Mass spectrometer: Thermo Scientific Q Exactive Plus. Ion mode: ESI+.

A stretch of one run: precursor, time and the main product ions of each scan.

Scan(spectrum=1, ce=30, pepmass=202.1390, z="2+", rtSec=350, peaks=[(139.5968, 1000), (125.0835, 438), (126.0915, 338), (195.1128, 257), (140.0987, 189), (110.0600, 158), (124.0757, 136), (196.1202, 107), (123.0917, 100), (261.1595, 96), (86.0966, 84), (84.0810, 83), (180.1017, 69), (279.1935, 68), (177.1022, 37), (193.0976, 37), (69.0704, 37), (166.0862, 37)])

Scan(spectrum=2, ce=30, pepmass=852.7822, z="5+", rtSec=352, peaks=[(300.1558, 1000), (693.3329, 264), (480.2204, 192), (969.1749, 182), (582.2015, 180), (969.4244, 176), (408.1616, 165), (359.1933, 155), (968.9252, 154), (301.1592, 153), (594.2631, 150), (764.3689, 134), (1055.4506, 134), (409.1840, 126), (295.1407, 124), (969.6766, 115), (986.9335, 109), (987.1837, 107)])

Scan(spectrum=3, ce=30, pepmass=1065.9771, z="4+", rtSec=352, peaks=[(1065.9771, 1000), (300.1567, 204), (1048.5305, 200), (693.3312, 153), (1320.9155, 102), (1301.5662, 86), (1295.8973, 83), (1321.2535, 82), (409.1816, 81), (582.2017, 81), (359.1934, 80), (1061.7258, 80), (408.1598, 79), (480.2200, 77), (1301.8988, 77), (295.1411, 74), (1302.2372, 69), (594.2636, 67)])

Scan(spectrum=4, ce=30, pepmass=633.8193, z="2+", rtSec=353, peaks=[(187.1077, 1000), (1080.5367, 223), (110.0711, 202), (159.0767, 140), (187.0721, 140), (300.1548, 119), (1081.5334, 84), (371.1925, 81), (288.1555, 71), (188.1109, 62), (1062.5065, 51), (624.8130, 49), (540.7850, 48), (183.1487, 39), (979.4805, 38), (967.4753, 38), (301.1586, 37), (633.8229, 37)])

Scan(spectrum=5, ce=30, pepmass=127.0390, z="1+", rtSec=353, peaks=[(97.4233, 1000), (87.2134, 935), (64.7411, 903), (59.6154, 797), (88.9151, 782)])

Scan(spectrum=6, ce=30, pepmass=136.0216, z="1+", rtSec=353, peaks=[(68.1859, 1000), (136.0215, 708), (97.4272, 528), (97.4211, 471), (68.1899, 367), (119.7970, 248), (114.6710, 242), (55.3134, 226), (53.3902, 225), (94.8235, 224)])

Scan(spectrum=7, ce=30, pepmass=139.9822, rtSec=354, peaks=[(116.9657, 1000), (139.9822, 658), (77.6608, 497), (101.4370, 405), (83.6891, 386), (72.8026, 370), (65.1561, 365), (110.3692, 353), (52.3025, 323), (53.4818, 311)])

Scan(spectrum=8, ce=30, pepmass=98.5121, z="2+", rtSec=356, peaks=[(81.0701, 1000), (79.0546, 254), (87.0042, 249), (113.9636, 207), (70.0657, 187), (55.0548, 156), (71.0495, 124), (72.9377, 123), (57.9353, 122), (53.0392, 103), (69.8448, 89), (131.9744, 74), (97.0095, 74), (57.0341, 70), (132.8606, 64), (152.6882, 64), (194.8258, 62), (186.5497, 59)])

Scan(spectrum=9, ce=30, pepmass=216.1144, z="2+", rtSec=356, peaks=[(171.5903, 1000), (162.1124, 776), (85.0284, 281), (95.0855, 208), (147.0804, 194), (170.0963, 192), (68.1832, 176), (296.1862, 147), (135.0801, 136), (163.1158, 124), (237.1133, 118), (68.1794, 113), (154.5964, 113), (97.4210, 110), (172.0912, 106), (153.0910, 93), (143.5590, 92), (153.0732, 91)])

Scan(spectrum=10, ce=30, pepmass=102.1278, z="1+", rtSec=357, peaks=[(82.9585, 1000), (52.6552, 934), (66.3390, 853)])

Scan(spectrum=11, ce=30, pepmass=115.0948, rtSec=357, peaks=[(68.5439, 1000), (97.4215, 434), (97.4266, 371), (91.0781, 215)])

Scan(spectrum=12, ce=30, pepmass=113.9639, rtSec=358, peaks=[(69.3818, 1000), (97.4258, 781), (68.1927, 605), (82.2228, 581), (59.2848, 554), (62.7800, 533)])

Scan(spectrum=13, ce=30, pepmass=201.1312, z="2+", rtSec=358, peaks=[(139.5968, 1000), (124.0758, 434), (123.0677, 406), (195.1129, 287), (86.0966, 272), (140.0984, 205), (261.1595, 133), (136.0756, 120), (84.0811, 100), (101.0596, 87), (180.1015, 83), (94.0652, 82), (196.1194, 79), (123.0917, 77), (201.1292, 75), (122.0596, 62), (129.0545, 62), (111.0439, 59)])

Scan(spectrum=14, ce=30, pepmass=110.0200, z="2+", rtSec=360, peaks=[(68.0785, 1000), (97.4236, 456), (52.0457, 177), (75.0905, 165), (105.8743, 163), (163.5311, 162), (144.7345, 162), (172.2804, 149), (148.0747, 145), (82.6547, 139)])

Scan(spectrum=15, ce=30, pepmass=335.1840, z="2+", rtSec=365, peaks=[(86.0965, 1000), (84.0809, 861), (321.1867, 545), (135.0675, 220), (136.0757, 211), (182.0811, 209), (129.1021, 207), (165.0547, 188), (146.0602, 172), (321.6884, 165), (250.1438, 133), (69.0705, 127), (74.0606, 100), (68.2037, 100), (247.1086, 94), (248.1757, 83), (312.6768, 79), (312.1809, 75)])

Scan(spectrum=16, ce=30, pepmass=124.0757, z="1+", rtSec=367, peaks=[(68.5676, 1000), (97.4225, 406), (64.7823, 230), (53.9359, 218), (51.7927, 216), (78.6390, 211), (74.9935, 210)])

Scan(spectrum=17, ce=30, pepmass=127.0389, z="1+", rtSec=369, peaks=[(70.7759, 1000), (93.0801, 933), (79.8680, 868), (73.9801, 767)])

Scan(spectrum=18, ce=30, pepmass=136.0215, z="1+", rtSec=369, peaks=[(136.0211, 1000), (69.3675, 833), (123.0953, 487), (133.1796, 405), (56.8056, 379), (55.2883, 372), (61.4084, 364), (67.9337, 364), (64.4986, 362)])

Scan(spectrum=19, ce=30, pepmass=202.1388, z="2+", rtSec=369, peaks=[(139.5967, 1000), (125.0833, 552), (126.0915, 359), (195.1126, 273), (140.0988, 156), (124.0758, 127), (84.0809, 115), (123.0916, 108), (261.1597, 85), (86.0964, 77), (110.0599, 75), (180.1012, 74), (279.1937, 66), (68.5521, 66), (196.1193, 52), (184.0754, 47), (97.4227, 43), (179.0934, 42)])

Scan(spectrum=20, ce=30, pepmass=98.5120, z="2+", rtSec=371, peaks=[(81.0701, 1000), (87.0041, 322), (79.0545, 300), (68.2488, 214), (55.0549, 157), (113.9635, 151), (57.9355, 136), (70.0656, 114), (131.9741, 112), (68.2448, 100), (88.0044, 94), (71.0497, 92), (96.0091, 89), (116.9948, 83), (72.9377, 82), (90.9478, 71), (172.7745, 66), (97.0094, 61)])

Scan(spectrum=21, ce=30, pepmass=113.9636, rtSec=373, peaks=[(70.0063, 1000), (59.8557, 623), (95.6941, 596), (63.5770, 591), (58.7281, 572)])

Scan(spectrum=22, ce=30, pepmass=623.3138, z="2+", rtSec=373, peaks=[(772.4471, 1000), (592.3839, 612), (610.3952, 604), (145.0496, 465), (97.0283, 460), (115.0389, 402), (295.1025, 382), (754.4371, 324), (127.0389, 317), (163.0599, 256), (773.4524, 246), (325.1135, 198), (430.3316, 197), (255.2101, 165), (128.1070, 146), (611.3954, 133), (91.0389, 124), (86.0964, 123)])

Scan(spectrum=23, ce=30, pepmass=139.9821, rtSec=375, peaks=[(116.9660, 1000), (139.9820, 458), (95.7730, 241), (58.4639, 218)])

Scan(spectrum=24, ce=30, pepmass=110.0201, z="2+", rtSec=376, peaks=[(68.5482, 1000), (97.4229, 717), (60.2285, 379), (100.7462, 348), (115.6121, 347), (90.8280, 322), (122.3236, 315), (63.7006, 313), (79.5741, 309), (70.8393, 285)])

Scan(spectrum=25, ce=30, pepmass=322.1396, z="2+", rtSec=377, peaks=[(124.0756, 1000), (120.0806, 211), (86.0963, 191), (74.0604, 155), (67.8944, 149), (290.6242, 144), (97.4263, 106), (129.1022, 102), (72.0813, 92), (84.0808, 84), (67.8905, 79), (70.0657, 75), (166.0869, 69), (97.4194, 63), (291.1261, 59), (306.1328, 50), (136.0758, 48), (147.1133, 43)])

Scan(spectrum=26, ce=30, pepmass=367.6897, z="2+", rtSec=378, peaks=[(201.1232, 1000), (70.0656, 746), (263.1389, 605), (86.0965, 559), (506.2612, 318), (124.0757, 211), (129.1021, 197), (229.1183, 126), (156.1019, 121), (84.0808, 118), (88.0393, 115), (120.0806, 106), (323.1611, 105), (141.1021, 97), (264.1430, 89), (69.0703, 87), (202.1259, 83), (507.2588, 80)])

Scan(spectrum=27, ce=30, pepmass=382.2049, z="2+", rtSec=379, peaks=[(287.6548, 1000), (278.6495, 552), (86.0965, 522), (382.2054, 398), (366.1916, 297), (288.1565, 287), (84.0811, 222), (110.0602, 187), (167.1178, 160), (274.6649, 156), (279.1484, 144), (303.6670, 138), (87.0441, 132), (257.6442, 122), (165.1021, 103), (264.6518, 97), (122.0598, 91), (138.0908, 88)])

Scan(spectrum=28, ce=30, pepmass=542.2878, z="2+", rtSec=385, peaks=[(592.3843, 1000), (85.0285, 527), (610.3952, 508), (145.0496, 486), (430.3313, 432), (115.0390, 420), (97.0284, 402), (593.3863, 339), (295.1026, 323), (448.3423, 301), (163.0601, 292), (127.0389, 278), (611.3992, 143), (431.3353, 130), (133.0496, 125), (325.1133, 122), (91.0390, 121), (255.2108, 104)])

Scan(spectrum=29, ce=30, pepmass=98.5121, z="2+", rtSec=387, peaks=[(81.0701, 1000), (67.9649, 308), (79.0545, 190), (87.0040, 140), (55.0548, 139), (113.9638, 134), (57.9353, 132), (72.9376, 126), (70.0656, 93), (98.5121, 74), (115.9644, 72), (71.0497, 68), (131.9747, 62), (69.0344, 59), (96.1772, 58), (57.0340, 57), (94.5307, 56), (109.0741, 55)])

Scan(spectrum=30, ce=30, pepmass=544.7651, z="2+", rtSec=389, peaks=[(535.7606, 1000), (536.2620, 451), (544.7658, 100), (536.7634, 80), (457.2064, 34), (100.0756, 33), (128.0703, 25), (943.4439, 23), (86.0966, 21), (161.1329, 20)])
